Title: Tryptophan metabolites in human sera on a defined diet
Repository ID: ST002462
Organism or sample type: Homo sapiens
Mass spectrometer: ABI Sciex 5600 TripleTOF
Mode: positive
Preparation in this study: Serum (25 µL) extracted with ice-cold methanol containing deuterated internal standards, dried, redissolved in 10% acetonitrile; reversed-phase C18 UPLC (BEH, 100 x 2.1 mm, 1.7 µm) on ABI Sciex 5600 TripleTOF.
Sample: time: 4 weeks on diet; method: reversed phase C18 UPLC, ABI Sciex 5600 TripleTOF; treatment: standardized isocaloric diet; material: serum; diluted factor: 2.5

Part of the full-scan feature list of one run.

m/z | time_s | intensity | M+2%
110.018 | 39 | 3.5e3 | -
111.020 | 39 | 8.3e2 | -
130.098 | 42 | 2.2e3 | -
147.127 | 42 | 1.7e3 | -
84.087 | 42 | 8.1e2 | -
175.137 | 44 | 4.1e3 | -
272.976 | 44 | 1.8e3 | -
156.093 | 44 | 1.6e3 | -
170.110 | 44 | 1.2e3 | -
476.967 | 44 | 8.0e2 | -
424.948 | 44 | 7.8e2 | -
327.091 | 46 | 2.6e3 | -
463.084 | 46 | 1.1e3 | -
313.073 | 46 | 8.4e2 | -
430.967 | 48 | 4.3e4 | -
226.976 | 51 | 4.9e4 | 2
158.980 | 51 | 3.2e4 | 1
362.970 | 51 | 2.6e4 | -
90.984 | 51 | 1.4e4 | -
106.960 | 51 | 1.6e3 | -
200.062 | 51 | 9.5e2 | -
498.964 | 53 | 3.4e4 | -
242.953 | 53 | 9.1e3 | -
174.956 | 53 | 2.5e3 | 7
219.107 | 53 | 1.9e3 | 5
203.073 | 58 | 1.4e5 | -
162.128 | 58 | 7.1e4 | -
118.096 | 58 | 3.5e4 | -
140.081 | 58 | 3.2e4 | -
114.076 | 58 | 1.6e4 | -
104.115 | 58 | 9.4e3 | -
219.050 | 58 | 1.8e3 | -
138.067 | 58 | 1.2e3 | -
298.087 | 58 | 7.8e2 | -
144.115 | 60 | 1.9e4 | -
116.080 | 60 | 1.7e4 | -
61.043 | 60 | 1.2e4 | -
245.101 | 60 | 5.7e3 | -
70.069 | 60 | 4.4e3 | -
284.113 | 60 | 2.7e3 | -
365.149 | 60 | 2.2e3 | -
294.038 | 60 | 2.0e3 | -
126.033 | 60 | 1.3e3 | -
414.096 | 60 | 1.2e3 | -
235.191 | 60 | 1.1e3 | -
241.058 | 60 | 1.1e3 | -
72.086 | 62 | 1.2e4 | -
276.151 | 62 | 6.6e3 | -
187.077 | 65 | 8.8e2 | -
54.012 | 67 | 4.8e3 | -
229.180 | 67 | 3.7e3 | -
219.122 | 67 | 1.6e3 | -
276.177 | 67 | 1.2e3 | -
241.182 | 67 | 9.6e2 | -
60.048 | 67 | 8.8e2 | -
169.053 | 69 | 2.1e4 | -
130.098 | 69 | 3.3e3 | -
84.087 | 69 | 8.9e2 | -
79.027 | 71 | 3.7e4 | -
64.002 | 71 | 5.8e3 | -
81.023 | 71 | 3.8e3 | -
165.072 | 74 | 1.2e4 | -
147.059 | 74 | 4.2e3 | -
202.141 | 74 | 1.6e3 | -
148.059 | 74 | 1.0e3 | -
132.114 | 76 | 7.9e3 | -
86.103 | 76 | 7.5e3 | -
234.009 | 76 | 1.1e3 | -
291.104 | 76 | 8.0e2 | -
130.062 | 92 | 2.9e3 | -
84.051 | 92 | 8.0e2 | -
68.016 | 94 | 9.4e2 | -
294.189 | 97 | 1.3e3 | -
276.176 | 97 | 9.7e2 | -
86.067 | 106 | 1.9e3 | -
153.081 | 106 | 1.4e3 | -
232.180 | 120 | 3.0e3 | -
162.074 | 122 | 8.3e2 | -
209.114 | 124 | 1.1e3 | -
192.085 | 124 | 1.1e3 | -
158.977 | 129 | 2.0e3 | -
96.969 | 129 | 1.7e3 | -
54.012 | 131 | 8.7e3 | -
121.094 | 134 | 4.2e3 | -
103.063 | 134 | 2.5e3 | -
107.058 | 134 | 8.6e2 | -
120.091 | 136 | 1.5e4 | -
166.103 | 136 | 1.4e4 | -
167.106 | 136 | 3.4e3 | -
149.074 | 136 | 1.6e3 | -
131.061 | 136 | 1.4e3 | -
247.157 | 147 | 1.0e3 | -
276.167 | 150 | 2.0e3 | -
262.068 | 150 | 1.1e3 | -
240.128 | 159 | 2.3e3 | -
199.129 | 159 | 9.3e2 | -
328.178 | 161 | 1.9e3 | -
100.084 | 163 | 1.4e3 | -
87.087 | 170 | 4.6e3 | -
69.074 | 170 | 1.5e3 | -
204.029 | 170 | 1.2e3 | -
188.090 | 182 | 5.5e4 | -
189.093 | 182 | 1.8e4 | 2
146.074 | 182 | 6.2e3 | -
118.075 | 182 | 3.5e3 | -
144.095 | 182 | 3.1e3 | -
130.077 | 182 | 1.8e3 | -
160.110 | 182 | 1.1e3 | -
205.119 | 184 | 3.0e4 | -
217.128 | 186 | 1.0e3 | -
185.099 | 191 | 1.4e3 | -
186.078 | 191 | 1.0e3 | -
130.978 | 193 | 2.1e3 | -
112.965 | 193 | 1.8e3 | -
79.027 | 193 | 1.4e3 | -
225.098 | 193 | 7.7e2 | -
246.196 | 196 | 5.4e3 | -
155.085 | 196 | 2.1e3 | -
167.087 | 196 | 8.4e2 | -
185.147 | 203 | 5.8e3 | -
126.102 | 203 | 1.1e3 | -
352.354 | 205 | 5.8e3 | 5
210.946 | 205 | 9.1e2 | -
181.090 | 212 | 1.0e4 | -
239.176 | 226 | 8.2e2 | -
114.101 | 230 | 5.6e3 | -
199.118 | 230 | 2.3e3 | -
239.116 | 230 | 1.2e3 | -
213.135 | 230 | 1.0e3 | -
188.090 | 237 | 1.5e3 | -
231.145 | 237 | 1.4e3 | -
169.103 | 246 | 8.2e3 | -
227.114 | 246 | 6.7e3 | -
151.090 | 246 | 5.1e3 | -
123.092 | 246 | 4.9e3 | -
187.116 | 246 | 2.2e3 | -
95.093 | 246 | 1.5e3 | -
141.104 | 246 | 9.6e2 | -
173.098 | 249 | 2.0e3 | -
213.096 | 249 | 1.7e3 | -
155.086 | 249 | 9.1e2 | -
156.117 | 260 | 9.9e2 | -
160.149 | 265 | 9.4e2 | -
195.108 | 267 | 3.4e4 | -
196.111 | 267 | 1.5e4 | -
197.148 | 267 | 2.5e3 | -
275.174 | 276 | 3.7e3 | -
256.139 | 281 | 8.9e3 | -
238.126 | 281 | 8.0e3 | -
240.123 | 281 | 2.7e3 | -
253.133 | 281 | 1.5e3 | -
211.117 | 281 | 8.5e2 | -
279.202 | 283 | 2.8e3 | -
105.042 | 288 | 6.0e3 | -
217.130 | 288 | 4.8e3 | -
180.084 | 288 | 4.3e3 | -
202.069 | 288 | 3.5e3 | -
265.149 | 295 | 5.6e3 | -
130.062 | 295 | 1.4e3 | -
169.103 | 299 | 1.1e3 | -
123.091 | 299 | 7.8e2 | -
187.116 | 306 | 6.1e3 | -
227.114 | 306 | 4.8e3 | -
120.091 | 308 | 2.5e3 | -
195.102 | 311 | 1.0e4 | -
183.122 | 318 | 8.8e2 | -
231.148 | 324 | 9.2e3 | -
123.092 | 324 | 3.2e3 | -
169.103 | 324 | 3.1e3 | -
95.093 | 324 | 1.6e3 | -
141.105 | 324 | 1.6e3 | -
258.048 | 324 | 1.5e3 | -
151.090 | 324 | 1.3e3 | -
289.195 | 324 | 9.6e2 | -
145.063 | 324 | 9.1e2 | -
227.153 | 334 | 1.5e4 | -
285.163 | 334 | 1.1e4 | -
316.097 | 334 | 3.8e3 | -
169.103 | 334 | 2.4e3 | -
123.091 | 334 | 1.3e3 | -
151.090 | 334 | 9.4e2 | -
258.047 | 334 | 7.7e2 | -
289.192 | 336 | 1.4e3 | -
227.153 | 343 | 8.4e3 | -
169.103 | 343 | 1.1e3 | -
96.969 | 345 | 2.7e3 | -
211.167 | 345 | 2.6e3 | -
231.147 | 345 | 1.3e3 | -
117.945 | 350 | 1.2e3 | -
241.132 | 352 | 8.5e2 | -
276.158 | 359 | 4.1e3 | -
194.136 | 364 | 3.6e3 | -
172.151 | 364 | 2.5e3 | -
155.122 | 364 | 2.4e3 | -
109.111 | 364 | 1.2e3 | -
201.133 | 370 | 1.2e4 | -
241.131 | 370 | 9.1e3 | -
272.065 | 370 | 1.3e3 | -
186.241 | 370 | 7.8e2 | -
286.235 | 375 | 2.8e3 | -
197.138 | 387 | 2.5e3 | -
255.150 | 387 | 1.3e3 | -
285.164 | 387 | 8.7e2 | -
241.131 | 393 | 9.3e3 | -
173.098 | 405 | 9.6e2 | -
153.038 | 405 | 9.2e2 | -
223.119 | 407 | 1.3e3 | -
155.121 | 410 | 1.1e3 | -
267.150 | 414 | 8.3e2 | -
145.943 | 421 | 9.9e2 | -
158.977 | 426 | 3.1e3 | -
124.976 | 426 | 1.2e3 | -
352.353 | 426 | 1.1e3 | -
89.947 | 426 | 1.1e3 | -
391.331 | 426 | 8.4e2 | -
130.077 | 435 | 4.3e3 | -
233.003 | 435 | 1.0e3 | -
132.056 | 435 | 8.8e2 | -
301.152 | 435 | 8.5e2 | -
185.133 | 439 | 1.6e3 | -
311.183 | 442 | 4.0e3 | -
271.185 | 442 | 4.0e3 | -
253.172 | 442 | 1.5e3 | -
195.120 | 444 | 1.3e3 | -
313.198 | 446 | 1.2e4 | -
171.119 | 446 | 8.8e3 | -
211.117 | 446 | 7.2e3 | -
125.108 | 446 | 6.8e3 | -
273.200 | 446 | 5.4e3 | -
283.083 | 446 | 5.1e3 | -
169.103 | 446 | 3.4e3 | -
97.109 | 446 | 2.6e3 | -
157.101 | 446 | 1.4e3 | -
151.090 | 446 | 1.2e3 | -
107.094 | 446 | 1.1e3 | -
153.106 | 446 | 1.1e3 | -
123.091 | 446 | 9.4e2 | -
135.093 | 446 | 9.0e2 | -
299.182 | 449 | 1.7e3 | -
259.183 | 449 | 9.1e2 | -
255.149 | 451 | 3.6e4 | -
215.151 | 451 | 3.0e4 | 2
233.164 | 451 | 8.9e3 | -
129.066 | 451 | 5.1e3 | -
327.115 | 451 | 4.2e3 | -
286.082 | 451 | 3.0e3 | -
197.138 | 451 | 2.3e3 | -
101.068 | 451 | 2.2e3 | -
111.053 | 451 | 1.8e3 | -
271.120 | 451 | 1.5e3 | -
289.092 | 451 | 9.8e2 | -
83.055 | 451 | 9.2e2 | -
310.238 | 453 | 1.2e3 | -
208.152 | 455 | 9.7e2 | -
300.179 | 455 | 8.6e2 | -
186.168 | 458 | 1.0e3 | -
273.199 | 460 | 5.1e4 | -
313.197 | 460 | 4.3e4 | -
255.187 | 460 | 3.0e4 | -
344.131 | 460 | 1.0e4 | -
317.226 | 460 | 7.7e3 | -
152.031 | 460 | 5.0e3 | -
169.102 | 460 | 3.4e3 | -
187.115 | 460 | 3.2e3 | -
123.091 | 460 | 1.4e3 | -
151.089 | 460 | 9.5e2 | -
211.156 | 460 | 8.1e2 | -
195.119 | 462 | 1.3e3 | -
479.339 | 467 | 8.2e2 | -
299.181 | 469 | 4.2e3 | -
259.183 | 469 | 2.9e3 | -
139.125 | 474 | 3.1e3 | -
312.254 | 476 | 9.6e2 | -
124.976 | 476 | 8.7e2 | -
299.181 | 481 | 2.2e3 | -
156.982 | 481 | 7.8e2 | -
195.120 | 483 | 1.6e3 | -
405.295 | 483 | 1.0e3 | -
302.267 | 488 | 1.7e3 | -
134.072 | 488 | 1.2e3 | -
191.091 | 488 | 8.4e2 | -
267.150 | 490 | 8.2e2 | -
327.216 | 497 | 1.6e3 | -
269.204 | 497 | 1.4e3 | -
139.125 | 501 | 2.4e3 | -
333.184 | 506 | 3.6e3 | -
68.016 | 511 | 1.2e3 | -
251.153 | 511 | 1.1e3 | -
331.245 | 515 | 1.6e3 | -
273.201 | 518 | 1.1e3 | -
229.167 | 520 | 2.0e5 | -
269.165 | 520 | 1.4e5 | -
247.181 | 520 | 1.7e4 | -
171.118 | 520 | 1.3e4 | -
300.100 | 520 | 8.1e3 | -
125.107 | 520 | 5.4e3 | -
285.138 | 520 | 2.7e3 | -
211.155 | 520 | 2.5e3 | -
97.108 | 520 | 1.6e3 | -
313.198 | 520 | 1.2e3 | -
341.132 | 520 | 1.1e3 | -
185.136 | 527 | 1.0e3 | -
301.104 | 529 | 1.6e3 | -
303.109 | 529 | 1.4e3 | -
291.151 | 529 | 9.1e2 | -
464.248 | 531 | 2.5e3 | -
314.269 | 536 | 3.3e3 | -
313.199 | 541 | 1.8e3 | -
273.199 | 541 | 9.1e2 | -
222.170 | 543 | 4.8e3 | -
200.186 | 543 | 3.5e3 | -
183.157 | 543 | 1.7e3 | -
130.978 | 545 | 1.6e3 | -
253.170 | 545 | 1.1e3 | -
119.096 | 552 | 9.1e2 | -
212.187 | 561 | 4.0e3 | -
295.186 | 561 | 2.9e3 | -
252.185 | 561 | 2.0e3 | -
273.200 | 561 | 1.2e3 | -
223.118 | 566 | 8.7e3 | -
201.134 | 566 | 3.1e3 | -
115.049 | 566 | 1.3e3 | -
209.140 | 566 | 7.8e2 | -
96.969 | 573 | 2.3e3 | -
352.288 | 573 | 1.3e3 | -
294.278 | 573 | 9.9e2 | -
250.169 | 573 | 9.8e2 | -
117.945 | 573 | 9.0e2 | -
301.237 | 575 | 4.3e3 | -
341.234 | 575 | 2.8e3 | -
283.184 | 580 | 6.8e4 | -
157.102 | 580 | 5.9e3 | -
225.173 | 580 | 2.0e3 | -
355.151 | 580 | 1.5e3 | -
111.090 | 580 | 8.7e2 | -
350.272 | 582 | 8.8e2 | -
229.111 | 584 | 2.9e3 | -
288.222 | 584 | 2.6e3 | -
229.168 | 584 | 1.3e3 | -
328.287 | 584 | 9.6e2 | -
325.289 | 587 | 9.8e2 | -
243.187 | 593 | 3.2e4 | -
327.217 | 593 | 2.6e4 | -
283.184 | 593 | 2.4e4 | -
287.219 | 593 | 1.4e4 | -
261.200 | 593 | 1.8e3 | -
225.134 | 598 | 7.6e3 | -
185.137 | 598 | 4.1e3 | -
125.107 | 598 | 2.2e3 | -
153.106 | 598 | 8.6e2 | -
239.152 | 603 | 1.9e3 | -
153.142 | 603 | 1.4e3 | -
135.129 | 603 | 1.2e3 | -
158.977 | 614 | 2.3e3 | -
124.976 | 614 | 9.6e2 | -
186.077 | 614 | 8.8e2 | -
350.272 | 616 | 1.1e3 | -
327.219 | 619 | 3.4e3 | -
369.395 | 619 | 1.7e3 | -
112.965 | 619 | 1.6e3 | -
334.276 | 619 | 1.3e3 | -
315.216 | 619 | 8.7e2 | -
98.969 | 619 | 8.4e2 | -
295.186 | 621 | 1.5e3 | -
315.172 | 621 | 1.3e3 | -
237.136 | 623 | 2.9e3 | -
215.151 | 623 | 1.3e3 | -
277.073 | 626 | 2.7e4 | -
236.188 | 626 | 8.5e3 | -
214.203 | 626 | 6.5e3 | -
197.174 | 626 | 1.5e3 | -
213.170 | 626 | 1.0e3 | -
279.190 | 626 | 9.4e2 | -
254.202 | 626 | 8.5e2 | -
226.205 | 630 | 4.6e3 | -
266.203 | 630 | 2.6e3 | -
244.218 | 630 | 1.8e3 | -
368.285 | 630 | 9.4e2 | -
315.254 | 635 | 2.5e3 | -
355.252 | 635 | 2.4e3 | -
279.189 | 639 | 1.2e3 | -
332.259 | 639 | 9.1e2 | -
321.205 | 639 | 8.2e2 | -
295.186 | 639 | 8.0e2 | -
427.247 | 644 | 1.1e4 | -
387.249 | 644 | 4.9e3 | -
342.305 | 644 | 2.8e3 | -
354.304 | 644 | 1.4e3 | -
229.169 | 646 | 8.4e2 | -
297.200 | 649 | 1.5e5 | -
257.202 | 649 | 1.5e5 | -
275.215 | 649 | 1.3e5 | 2
258.207 | 649 | 7.7e4 | -
298.205 | 649 | 6.3e4 | -
171.118 | 649 | 3.5e4 | -
125.107 | 649 | 9.6e3 | -
239.190 | 649 | 8.4e3 | -
320.281 | 649 | 3.7e3 | -
313.177 | 649 | 3.2e3 | -
221.178 | 649 | 2.2e3 | -
